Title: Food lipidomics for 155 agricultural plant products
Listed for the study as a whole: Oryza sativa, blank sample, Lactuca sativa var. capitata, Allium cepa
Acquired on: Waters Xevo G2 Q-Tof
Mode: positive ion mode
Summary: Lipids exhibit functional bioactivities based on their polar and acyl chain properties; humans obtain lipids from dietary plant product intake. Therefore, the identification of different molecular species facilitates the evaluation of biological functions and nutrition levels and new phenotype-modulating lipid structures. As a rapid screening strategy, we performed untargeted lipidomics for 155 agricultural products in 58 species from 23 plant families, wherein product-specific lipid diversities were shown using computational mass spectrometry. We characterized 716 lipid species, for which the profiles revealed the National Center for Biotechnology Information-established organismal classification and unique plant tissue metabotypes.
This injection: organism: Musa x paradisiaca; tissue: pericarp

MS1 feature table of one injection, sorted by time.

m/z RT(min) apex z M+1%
739.6878 7.03 1.3e3 - -
726.6780 7.03 1.1e3 - -
701.5868 7.03 1.1e3 1 29
794.6983 7.03 4.8e2 - -
594.4766 7.03 4.4e2 - -
621.5333 7.03 4.3e2 - -
714.4892 7.03 4.2e2 - -
753.7180 7.03 3.8e2 - -
673.4784 7.03 2.8e2 - -
670.5764 7.04 1.7e3 1 52
740.6887 7.04 1.6e3 - -
671.5761 7.04 1.1e3 1 37
718.6211 7.04 1.1e3 - -
217.1898 7.04 9.2e2 - -
711.6080 7.04 8.6e2 - -
838.6957 7.04 6.8e2 - -
782.7139 7.04 6.5e2 - -
839.7011 7.04 5.9e2 - -
756.7167 7.04 5.0e2 - -
687.6272 7.04 4.9e2 - -
661.5787 7.04 3.6e2 - -
773.7041 7.04 3.6e2 - -
257.2260 7.04 3.1e2 - -
1450.9673 7.04 3.1e2 - -
864.7076 7.06 1.4e3 1 74
219.2083 7.06 8.6e2 - -
714.6733 7.06 5.5e2 - -
810.6966 7.06 5.2e2 - -
682.6182 7.06 4.3e2 - -
714.5245 7.06 4.0e2 - -
859.5036 7.06 3.5e2 - -
175.1463 7.06 3.2e2 - -
756.5734 7.06 3.2e2 - -
754.7011 7.08 1.8e3 - -
189.1640 7.08 5.8e2 - -
765.6851 7.08 4.8e2 - -
757.5551 7.08 4.8e2 - -
205.1963 7.08 4.0e2 - -
795.6228 7.09 7.6e2 - -
424.3998 7.09 5.9e2 - -
535.4270 7.09 5.5e2 - -
575.4941 7.09 5.1e2 - -
205.1920 7.09 4.9e2 - -
245.2266 7.09 4.5e2 - -
203.1799 7.09 4.4e2 - -
1011.8223 7.09 4.2e2 - -
1088.8615 7.09 4.1e2 - -
427.3700 7.09 3.9e2 - -
941.7487 7.09 2.8e2 - -
764.6944 7.11 1.3e3 - -
643.5774 7.11 1.1e3 - -
870.6839 7.11 8.3e2 - -
231.2124 7.11 8.0e2 - -
847.7705 7.11 7.2e2 - -
761.6140 7.11 7.0e2 - -
759.5800 7.11 6.9e2 - -
191.1817 7.11 5.2e2 - -
744.6321 7.11 4.9e2 - -
659.6053 7.11 3.1e2 - -
871.5815 7.11 3.0e2 - -
853.7189 7.11 2.7e2 - -
762.6249 7.12 1.2e3 - -
688.4898 7.12 1.1e3 - -
644.5902 7.12 6.6e2 - -
301.2160 7.12 5.3e2 - -
806.7343 7.13 1.8e3 - -
752.6618 7.13 1.6e3 - -
814.6791 7.13 9.0e2 - -
771.6949 7.13 8.1e2 - -
758.5668 7.13 7.2e2 - -
686.6341 7.13 7.1e2 - -
779.7140 7.13 4.3e2 1 69
151.0753 7.13 4.2e2 - -
411.3550 7.13 3.5e2 - -
712.5008 7.13 3.3e2 - -
177.1657 7.13 2.9e2 - -
690.5082 7.15 1.5e3 1 31
423.3983 7.15 1.4e3 - -
809.6896 7.15 9.6e2 - -
191.1073 7.15 6.5e2 - -
764.6680 7.15 3.5e2 - -
822.6562 7.15 3.3e2 - -
511.5308 7.16 6.1e2 - -
1469.0288 7.16 4.0e2 - -
205.1200 7.16 3.8e2 - -
1416.9902 7.16 3.6e2 - -
139.1251 7.16 3.2e2 - -
904.7326 7.18 1.8e3 - -
1006.8045 7.18 1.6e3 1 95
808.6830 7.18 8.4e2 - -
188.9607 7.18 4.0e2 - -
782.5652 7.18 3.2e2 - -
543.4877 7.18 3.0e2 - -
754.6545 7.20 4.0e2 - -
900.7496 7.20 3.0e2 - -
894.7724 7.20 2.8e2 - -
626.5850 7.20 1.7e3 1 50
684.5960 7.20 1.0e3 - -
183.1501 7.20 4.7e2 - -
884.6813 7.20 4.6e2 - -
